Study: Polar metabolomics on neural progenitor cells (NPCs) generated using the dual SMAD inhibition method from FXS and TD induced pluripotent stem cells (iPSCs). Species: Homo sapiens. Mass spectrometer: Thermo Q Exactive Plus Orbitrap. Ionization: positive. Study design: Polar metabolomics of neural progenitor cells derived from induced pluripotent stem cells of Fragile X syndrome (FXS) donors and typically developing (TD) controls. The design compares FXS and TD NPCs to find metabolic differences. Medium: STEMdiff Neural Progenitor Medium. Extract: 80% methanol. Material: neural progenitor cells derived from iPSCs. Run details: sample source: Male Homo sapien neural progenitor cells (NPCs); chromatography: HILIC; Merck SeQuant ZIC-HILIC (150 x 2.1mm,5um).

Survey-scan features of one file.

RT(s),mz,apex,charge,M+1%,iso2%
294,106.053,6.5e4,-,-,-
294,186.008,5.6e4,-,-,-
295,189.073,3.0e5,-,-,-
295,128.082,1.5e5,-,-,-
295,515.413,7.9e4,-,-,-
295,105.070,7.6e4,-,-,-
295,155.107,6.6e4,-,-,-
295,448.290,6.4e4,-,-,-
295,144.077,6.3e4,-,-,-
295,198.124,5.0e4,-,-,-
295,290.135,5.0e4,-,-,-
295,194.154,4.5e4,-,-,-
295,209.103,4.3e4,-,-,-
297,294.154,4.7e5,-,-,-
297,73.085,9.0e4,-,-,-
297,94.046,8.4e4,-,-,-
297,267.159,7.5e4,-,-,-
297,330.060,5.4e4,-,-,-
297,168.123,4.4e4,-,-,-
298,116.062,5.5e4,-,-,-
298,232.075,5.3e4,-,-,-
298,147.080,4.5e4,-,-,-
300,122.081,3.6e5,-,-,-
300,163.079,5.6e4,-,-,-
300,285.094,4.4e4,-,-,-
301,139.098,2.3e5,-,-,-
301,70.066,5.9e4,-,-,-
301,253.122,5.8e4,-,-,-
301,122.006,4.9e4,-,-,-
301,181.097,4.3e4,-,-,-
303,206.040,1.6e5,-,-,-
303,144.927,1.5e5,-,-,-
303,159.028,7.8e4,-,-,-
303,178.035,7.1e4,-,-,-
303,134.081,5.1e4,-,-,-
304,128.954,5.2e5,-,-,-
304,213.123,1.4e5,-,-,-
304,305.157,9.7e4,-,-,-
304,130.123,6.5e4,-,-,-
304,148.090,5.7e4,-,-,-
304,206.103,5.5e4,-,-,-
304,313.176,5.5e4,-,-,-
304,137.107,4.6e4,-,-,-
304,176.143,4.3e4,-,-,-
304,165.102,4.2e4,-,-,-
304,182.190,4.2e4,-,-,-
305,141.051,9.6e4,-,-,-
305,171.157,3.3e4,-,-,-
307,144.066,3.5e5,-,-,-
307,120.066,3.0e5,-,-,-
307,164.038,2.7e5,-,-,-
307,102.055,1.6e5,-,-,-
307,201.052,9.1e4,-,-,-
307,100.022,7.1e4,-,-,-
307,138.091,4.4e4,-,-,-
307,185.092,3.8e4,-,-,-
308,146.027,2.5e5,-,-,-
308,407.269,2.2e5,-,-,-
308,284.197,1.5e5,-,-,-
308,148.060,7.3e4,-,-,-
308,209.154,5.4e4,-,-,-
308,226.180,4.7e4,-,-,-
308,124.051,4.3e4,-,-,-
310,129.102,4.0e5,-,-,-
310,76.040,9.0e4,-,-,-
310,123.075,5.4e4,-,-,-
310,322.910,4.2e4,-,-,-
311,262.165,2.4e5,-,-,-
311,203.103,1.1e5,-,-,-
311,192.024,7.8e4,-,-,-
311,125.090,5.1e4,-,-,-
311,118.069,4.9e4,-,-,-
311,199.169,4.6e4,-,-,-
313,216.058,1.5e5,-,-,-
313,217.154,1.1e5,-,-,-
313,253.085,9.6e4,-,-,-
313,260.124,5.9e4,-,-,-
313,234.056,5.0e4,-,-,-
313,228.123,4.4e4,-,-,-
314,200.176,6.2e5,1,11,-
314,126.066,4.6e5,-,-,-
314,190.107,2.9e5,-,-,-
314,84.081,2.0e5,-,-,-
314,132.096,1.2e5,-,-,-
314,233.078,7.2e4,-,-,-
314,122.060,5.3e4,-,-,-
314,180.113,4.6e4,-,-,-
314,140.071,4.5e4,-,-,-
315,157.134,1.3e5,-,-,-
315,370.233,1.1e5,-,-,-
315,193.064,8.4e4,-,-,-
315,329.142,8.2e4,-,-,-
315,353.209,7.3e4,-,-,-
315,187.108,6.6e4,-,-,-
315,732.553,6.2e4,-,-,-
315,762.592,5.7e4,-,-,-
315,204.087,4.8e4,-,-,-
317,89.108,5.0e5,-,-,-
317,176.066,5.0e5,-,-,-
317,162.022,1.3e5,-,-,-
317,236.124,1.1e5,-,-,-
317,235.090,8.8e4,-,-,-
317,326.192,8.7e4,-,-,-
317,117.139,7.8e4,-,-,-
317,147.076,7.7e4,-,-,-
317,212.085,7.5e4,-,-,-
317,142.948,7.2e4,-,-,-
317,251.069,5.0e4,-,-,-
317,222.149,4.4e4,-,-,-
318,114.066,6.1e5,-,-,-
318,173.128,3.1e5,-,-,-
318,235.075,2.7e5,-,-,-
318,139.018,1.5e5,-,-,-
318,210.079,1.2e5,-,-,-
318,269.211,8.0e4,-,-,-
318,221.092,7.3e4,-,-,-
318,348.174,7.1e4,-,-,-
318,186.076,4.9e4,-,-,-
320,132.106,2.2e5,-,-,-
320,97.992,8.1e4,-,-,-
323,278.065,2.7e5,-,-,-
323,168.077,2.0e5,-,-,-
323,299.044,1.4e5,-,-,-
323,257.053,1.2e5,-,-,-
323,158.118,1.1e5,-,-,-
323,101.116,1.0e5,-,-,-
323,400.244,7.9e4,-,-,-
324,263.084,4.1e5,-,-,-
324,198.075,3.1e5,-,-,-
324,264.155,2.1e5,-,-,-
324,198.113,1.8e5,-,-,-
324,186.087,8.2e4,-,-,-
325,136.087,5.7e5,-,-,-
325,129.139,4.5e5,-,-,-
325,137.082,4.4e5,-,-,-
325,202.071,3.4e5,-,-,-
325,753.254,2.9e5,-,-,-
325,328.210,2.8e5,-,-,-
325,143.118,1.7e5,-,-,-
325,141.077,1.1e5,-,-,-
327,184.060,4.2e5,-,-,-
327,199.450,1.5e5,-,-,-
328,132.089,1.4e5,-,-,-
330,85.029,4.0e5,-,-,-
330,726.288,3.2e5,-,-,-
331,174.149,6.6e5,-,-,-
331,239.079,5.8e5,-,-,-
331,133.079,4.6e5,-,-,-
331,174.128,3.3e5,-,-,-
331,115.123,2.8e5,-,-,-
332,243.106,4.6e5,-,-,-
332,79.477,3.3e5,-,-,-
332,206.147,2.8e5,-,-,-
332,106.087,2.8e5,-,-,-
334,297.159,5.1e5,-,-,-
334,221.095,4.9e5,-,-,-
334,100.051,3.5e5,-,-,-
334,144.102,3.2e5,-,-,-
334,472.177,2.5e5,-,-,-
335,70.065,2.4e5,-,-,-
335,84.056,2.0e5,-,-,-
337,119.300,4.9e5,-,-,-
337,240.008,4.2e5,-,-,-
337,451.197,2.4e5,-,-,-
338,311.174,3.4e5,-,-,-
338,727.287,3.2e5,-,-,-
338,192.138,3.0e5,-,-,-
339,242.098,4.8e5,-,-,-
341,239.031,3.5e5,-,-,-
341,81.976,2.1e5,-,-,-
342,607.239,5.3e5,2,68,-
342,726.288,4.4e5,2,76,-
344,608.739,1.9e5,-,-,-
344,760.585,1.9e5,-,-,-
345,102.055,3.4e5,-,-,-
345,302.102,2.3e5,-,-,-
345,166.098,1.7e5,-,-,-
345,315.272,1.5e5,-,-,-
345,86.098,1.4e5,-,-,-
345,173.129,1.1e5,-,-,-
347,753.254,3.4e5,-,-,-
347,488.189,3.1e5,2,43,-
347,516.164,2.1e5,-,-,-
347,162.076,2.1e5,-,-,-
347,167.093,1.2e5,-,-,-
347,532.439,1.2e5,-,-,-
348,172.060,4.3e5,-,-,-
348,710.275,2.2e5,-,-,-
348,129.066,1.9e5,-,-,-
348,517.158,1.8e5,-,-,-
348,202.108,1.1e5,-,-,-
349,342.169,6.4e5,-,-,-
349,759.267,3.9e5,1,37,-
349,166.086,2.6e5,-,-,-
349,117.102,2.1e5,-,-,-
349,164.093,1.6e5,-,-,-
349,531.123,1.5e5,-,-,-
349,183.102,1.2e5,-,-,-
349,212.165,9.8e4,-,-,-
349,117.066,8.1e4,-,-,-
